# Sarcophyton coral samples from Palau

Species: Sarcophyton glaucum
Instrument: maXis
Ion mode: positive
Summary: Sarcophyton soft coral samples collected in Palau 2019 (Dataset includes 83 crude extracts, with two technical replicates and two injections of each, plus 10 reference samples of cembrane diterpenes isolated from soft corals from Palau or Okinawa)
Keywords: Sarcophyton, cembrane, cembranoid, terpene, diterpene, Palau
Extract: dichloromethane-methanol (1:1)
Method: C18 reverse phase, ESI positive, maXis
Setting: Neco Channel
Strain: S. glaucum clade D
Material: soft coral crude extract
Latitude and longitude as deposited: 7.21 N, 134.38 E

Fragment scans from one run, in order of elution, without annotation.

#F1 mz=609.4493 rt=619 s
strong (>30%): 609.449
medium (5-30%): 353.200
weak (<5%): 607.468 355.211 354.203 351.185 341.201 161.111 133.077

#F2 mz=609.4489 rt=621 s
strong (>30%): 609.449
medium (5-30%): 354.204 353.200
weak (<5%): 607.435 355.212 133.077

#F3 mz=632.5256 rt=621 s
strong (>30%): 632.524 630.488 629.473 327.221 299.188 253.179 225.149 159.096 133.078
medium (5-30%): 630.587 353.223 313.211 271.193 243.157 211.130 197.115 173.115 145.078

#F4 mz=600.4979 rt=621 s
strong (>30%): 598.456 597.450 267.198
medium (5-30%): 343.216 341.199 284.228 268.205 227.164 225.148 211.132 197.115 185.116 183.098 173.115 159.096 147.095 133.078 121.077

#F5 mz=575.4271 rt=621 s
strong (>30%): 575.427
medium (5-30%): 464.301 463.300 351.171
weak (<5%): 573.447 573.391 573.239 572.463 352.172 333.161 323.187 321.170 294.229 191.013 173.111 161.075 159.098 123.090

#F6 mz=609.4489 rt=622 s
strong (>30%): 609.449
medium (5-30%): 607.437 354.204 353.200
weak (<5%): 606.461 550.430 549.426 355.213 351.184 341.200 296.321 253.180 185.114 183.099 147.095 133.077 121.076 107.058

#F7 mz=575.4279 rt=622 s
strong (>30%): 575.426
medium (5-30%): 573.453 464.304 463.299 351.170
weak (<5%): 573.527 573.389 572.492 339.180 323.189 321.174 318.199 285.208 282.270 161.115 149.112 133.079 123.056

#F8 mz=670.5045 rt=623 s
strong (>30%): 670.502
medium (5-30%): 668.528 667.512 560.500 559.379 558.374 542.488 446.246 147.992
weak (<5%): 561.498 417.305 383.362 383.208 381.345 355.216 159.096 147.096 81.040

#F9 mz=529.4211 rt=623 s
strong (>30%): 529.422
medium (5-30%): 283.249 276.254
weak (<5%): 527.413 527.224 417.322 279.148 271.153 237.138 158.946 109.073 109.039

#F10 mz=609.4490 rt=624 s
strong (>30%): 609.449 353.201
medium (5-30%): 354.204
weak (<5%): 607.437 355.214 341.199 253.179 225.147 185.113 183.098 173.115 171.096 159.096 157.081 147.094 145.080 133.078 107.058

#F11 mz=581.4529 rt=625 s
strong (>30%): 581.453 579.439 325.204
medium (5-30%): 578.425 327.215 326.209 323.189
weak (<5%): 578.584 578.498 329.233 329.200 173.110 171.096 159.096 121.077 119.059 107.060 93.044

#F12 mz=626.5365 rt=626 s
strong (>30%): 626.533 624.468 623.464
medium (5-30%): 624.034 623.033 567.478 565.456 564.445 563.443 369.232 367.217 341.199 323.189 311.211 297.194 99.017 84.999
weak (<5%): 135.093

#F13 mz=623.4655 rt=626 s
strong (>30%): 623.465 540.003
medium (5-30%): 621.454 620.530 563.443 558.014 477.988 475.987 455.981 393.967 369.234 367.217 364.281 363.276 339.183 323.189 311.213 84.999

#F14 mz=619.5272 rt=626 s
strong (>30%): 619.526 540.005 363.278
medium (5-30%): 617.491 563.446 558.017 477.986 475.988 455.983 413.971 393.966 367.220 366.227 364.282 339.188 303.220
weak (<5%): 601.556 274.919

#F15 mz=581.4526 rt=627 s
strong (>30%): 581.452 579.435 578.426 325.206
medium (5-30%): 579.516 474.312 327.221 326.208 323.188 322.183 267.200 159.096 133.079 95.057
weak (<5%): 578.506 183.096 121.078 109.076

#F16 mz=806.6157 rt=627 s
strong (>30%): 806.616
weak (<5%): 804.633 803.630 803.556 184.055

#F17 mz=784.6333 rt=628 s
strong (>30%): 586.555 276.256
medium (5-30%): 767.623 766.619 605.568 604.566 588.568 587.559 424.373 406.361 328.311 294.268 277.259 259.229
weak (<5%): 425.377 394.361 366.328 184.055

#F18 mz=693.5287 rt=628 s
strong (>30%): 693.529
weak (<5%): 691.521 440.273 436.283 412.269 411.266 353.222

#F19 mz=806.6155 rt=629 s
strong (>30%): 806.615
weak (<5%): 804.620 803.620 184.055

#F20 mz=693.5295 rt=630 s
strong (>30%): 693.529
weak (<5%): 691.539 690.513 651.482 436.281 412.268 411.266

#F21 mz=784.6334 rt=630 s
strong (>30%): 586.556 276.256
medium (5-30%): 767.621 766.619 605.569 604.565 588.570 587.558 424.372 329.315 328.311 294.267 277.259 259.228
weak (<5%): 425.374 406.359 394.364 366.327

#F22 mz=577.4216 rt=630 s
strong (>30%): 577.421
weak (<5%): 575.427 339.183 325.204 321.174

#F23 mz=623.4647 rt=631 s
strong (>30%): 623.465 620.530 540.003
medium (5-30%): 621.535 565.461 558.015 477.988 475.988 455.983 393.966 367.216 364.280 363.278 351.955 341.200 311.208 99.017 85.000

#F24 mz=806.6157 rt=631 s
strong (>30%): 806.615
medium (5-30%): 803.619 184.054
weak (<5%): 804.689 804.617 804.577 802.619 739.575 738.568 614.542 499.351 403.237 345.231 341.212 198.074 156.083 123.059 121.079

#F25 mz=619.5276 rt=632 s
strong (>30%): 619.525 363.278
medium (5-30%): 617.475 616.494 616.469 558.017 540.004 477.986 475.990 367.219 364.281
weak (<5%): 457.977 455.980 415.966 413.971 393.967 331.947 275.186

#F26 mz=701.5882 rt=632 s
strong (>30%): 699.525 409.377 311.262 255.196 215.163 203.161 201.147 187.130 161.113 159.094 147.094 97.074 83.056
medium (5-30%): 410.386 297.247 149.111 135.095 109.075

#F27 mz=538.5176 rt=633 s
strong (>30%): 264.255
medium (5-30%): 282.266 265.258 252.254
weak (<5%): 536.611 520.505 283.269 253.258

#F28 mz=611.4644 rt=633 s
strong (>30%): 611.464
medium (5-30%): 609.483 608.668 355.217
weak (<5%): 609.673 357.233 356.215 341.203 340.309 327.217 325.199 309.209 296.324 295.138 282.266 209.100 135.094 109.075

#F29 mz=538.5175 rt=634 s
strong (>30%): 264.256
medium (5-30%): 282.267 265.259 252.255
weak (<5%): 520.506 283.270

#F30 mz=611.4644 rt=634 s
strong (>30%): 611.464
medium (5-30%): 609.487 356.219 355.218
weak (<5%): 609.673 609.357 608.668 608.482 608.428 357.227 353.199 340.314 327.216 326.205 325.203 296.321 235.113 135.093

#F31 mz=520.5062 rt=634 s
strong (>30%): 264.255
medium (5-30%): 282.265 265.259 252.256
weak (<5%): 518.456 283.270 256.251 253.257

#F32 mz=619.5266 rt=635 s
strong (>30%): 619.526 540.006 363.278
medium (5-30%): 617.475 616.488 560.499 558.018 557.455 477.986 364.282
weak (<5%): 541.002 475.990 457.974 455.985 413.966 393.965 331.946 275.187

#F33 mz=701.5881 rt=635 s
strong (>30%): 699.534 410.385 409.374 402.295 320.282 311.262 295.102 255.198 203.161 175.127 161.110 149.112 147.095 135.095 97.075 95.058 83.056
medium (5-30%): 201.145

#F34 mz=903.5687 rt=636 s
strong (>30%): 903.567 885.558 626.268 625.266 565.244 538.256
medium (5-30%): 886.557 627.271 624.265 623.283 608.261 607.255 606.245 581.277 566.244 539.255 537.250 503.235

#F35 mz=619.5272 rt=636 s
strong (>30%): 619.527 540.005 363.279
medium (5-30%): 617.503 616.575 616.497 558.013 477.985 475.994 415.965 393.964 364.280 335.246 331.943
weak (<5%): 455.980 413.966 353.953 351.949

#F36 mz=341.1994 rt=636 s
strong (>30%): 341.200
medium (5-30%): 339.185 297.207 207.080 175.130 131.057

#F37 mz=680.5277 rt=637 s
strong (>30%): 680.527 616.530 424.280
medium (5-30%): 677.450 617.534 609.486 425.283 360.280 325.204
weak (<5%): 678.507 678.458 618.534 610.488 545.488 426.280 399.244 362.293 361.284

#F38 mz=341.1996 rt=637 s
strong (>30%): 341.201
medium (5-30%): 339.183 177.143
weak (<5%): 339.146 296.320 187.127 183.043 137.073 105.045 95.058

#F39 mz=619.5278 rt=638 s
strong (>30%): 619.527 540.006 363.278
medium (5-30%): 617.495 617.407 616.591 616.498 558.016 477.988 475.991 455.985 413.975 393.969 364.282
weak (<5%): 563.443 415.965 351.951 335.243

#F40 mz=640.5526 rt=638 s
strong (>30%): 640.551 638.533
medium (5-30%): 637.505 385.228 297.195 295.179 177.145 95.058 85.000
weak (<5%): 296.186 285.266 267.253 195.158 193.140 121.078 112.049 111.091 99.015

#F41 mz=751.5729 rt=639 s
strong (>30%): 751.572
medium (5-30%): 361.266
weak (<5%): 749.593 748.634 611.539 469.312 393.291 392.285 362.269 325.204 307.289 294.306 269.213 203.162 184.056 147.095 121.076 119.060

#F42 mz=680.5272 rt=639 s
strong (>30%): 680.527 616.528 424.281
medium (5-30%): 678.458 677.453 617.527 610.482 609.484 425.284 360.279 325.202
weak (<5%): 678.571 678.518 515.437 426.281 362.292 361.282 275.121

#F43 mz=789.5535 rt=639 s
strong (>30%): 789.552
medium (5-30%): 787.597 786.588 730.532 729.528 617.402 297.087 279.075
weak (<5%): 678.425 677.425 674.466 618.396 505.274 353.157 280.081 235.084 207.085 184.054

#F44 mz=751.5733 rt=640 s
strong (>30%): 751.573
medium (5-30%): 361.265
weak (<5%): 749.577 748.592 709.516 611.538 470.313 469.311 392.287 362.267 307.289 294.307 203.162 133.079

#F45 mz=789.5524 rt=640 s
strong (>30%): 789.552
medium (5-30%): 787.598 786.589 729.529 297.086 279.074
weak (<5%): 731.538 730.533 678.430 677.425 618.405 617.405 505.272 298.088 280.080 235.082 207.086 184.057

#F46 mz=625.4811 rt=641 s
strong (>30%): 625.481 622.029 369.232
medium (5-30%): 623.464 623.031 566.461 565.456 540.002 477.985 370.235 311.213 99.016 85.000
weak (<5%): 567.471 558.019 541.004 367.217 309.206

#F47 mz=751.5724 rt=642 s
strong (>30%): 751.573
medium (5-30%): 361.265
weak (<5%): 749.578 748.629 748.564 611.541 597.445 469.310 393.288 392.285 383.354 362.271 347.211 325.204 307.287 203.161 184.056 121.076

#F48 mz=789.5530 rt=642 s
strong (>30%): 789.552
medium (5-30%): 787.595 786.592 729.529 297.086 279.075
weak (<5%): 731.533 730.533 678.429 677.421 618.407 617.401 353.148 280.078 261.062 251.078 233.070 207.085

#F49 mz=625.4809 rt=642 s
strong (>30%): 625.481 622.027
medium (5-30%): 623.467 623.031 566.459 565.461 558.010 540.000 369.232 99.017
weak (<5%): 567.469 559.469 477.988 455.982 413.969 393.963 311.214 84.999

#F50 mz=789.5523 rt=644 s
strong (>30%): 789.552
medium (5-30%): 787.590 786.591 729.530 297.085 279.074 233.067
weak (<5%): 730.534 677.421 617.411 505.270 353.147 298.091 280.077 261.062 251.078 234.068 207.083

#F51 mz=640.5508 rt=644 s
strong (>30%): 640.551 638.535
medium (5-30%): 637.497 297.196 295.180 85.000
weak (<5%): 581.459 385.223 298.199 285.267 195.157 193.143 177.145 144.079 109.078 99.016 97.073 95.057

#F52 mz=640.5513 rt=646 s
strong (>30%): 640.551 638.536
medium (5-30%): 297.193 295.181 195.157 177.144 85.000
weak (<5%): 637.496 356.271 298.201 296.183 285.268 267.258 193.142 144.080 121.077 109.076 99.017

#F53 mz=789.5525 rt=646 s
strong (>30%): 789.553
medium (5-30%): 787.611 786.601 729.534 297.086 280.077 279.074 233.067
weak (<5%): 786.662 730.537 678.437 677.426 617.406 465.283 353.154 298.089 261.065 251.077

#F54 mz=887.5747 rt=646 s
strong (>30%): 609.270 592.264 591.259
medium (5-30%): 887.573 885.559 884.630 870.564 869.559 610.273 608.262 593.266 559.233 549.248 531.236
weak (<5%): 885.634 611.282 548.241 532.242

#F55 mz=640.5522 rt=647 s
strong (>30%): 640.551 638.535
medium (5-30%): 637.492 297.194 295.180 85.000
weak (<5%): 356.277 298.198 296.185 285.266 267.258 195.157 193.143 178.148 177.145 175.127 144.080 109.076

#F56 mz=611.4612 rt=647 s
strong (>30%): 611.459
medium (5-30%): 609.485 608.669 356.216 355.216
weak (<5%): 609.674 609.357 608.470 363.278 357.229 356.074 341.195 327.220 177.107 135.095 121.076 119.058 99.018

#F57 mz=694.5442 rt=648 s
strong (>30%): 694.544 438.296
medium (5-30%): 692.530 691.575 691.517 631.547 630.545 439.299 375.300 374.296 289.169
weak (<5%): 692.589 632.554 440.297 437.289 436.283 99.018 84.998

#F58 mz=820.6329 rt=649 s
strong (>30%): 820.633
weak (<5%): 818.615 817.639 817.595 816.630 761.532 760.540 759.539 635.545 624.583 613.574 497.301 496.321 348.133 333.161 300.155 289.166 184.056

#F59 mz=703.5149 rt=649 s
strong (>30%): 703.515
medium (5-30%): 591.387
weak (<5%): 701.538 593.392 592.392 480.261 479.260 462.281 461.246 434.287 409.379 350.152 322.155 304.143 286.131 245.103 161.111 97.072

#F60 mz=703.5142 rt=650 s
strong (>30%): 703.514
medium (5-30%): 592.391 591.386
weak (<5%): 701.574 701.524 700.561 593.392 480.263 479.260 463.283 462.277 434.286 367.128 350.150 322.158 304.144 286.132 97.074
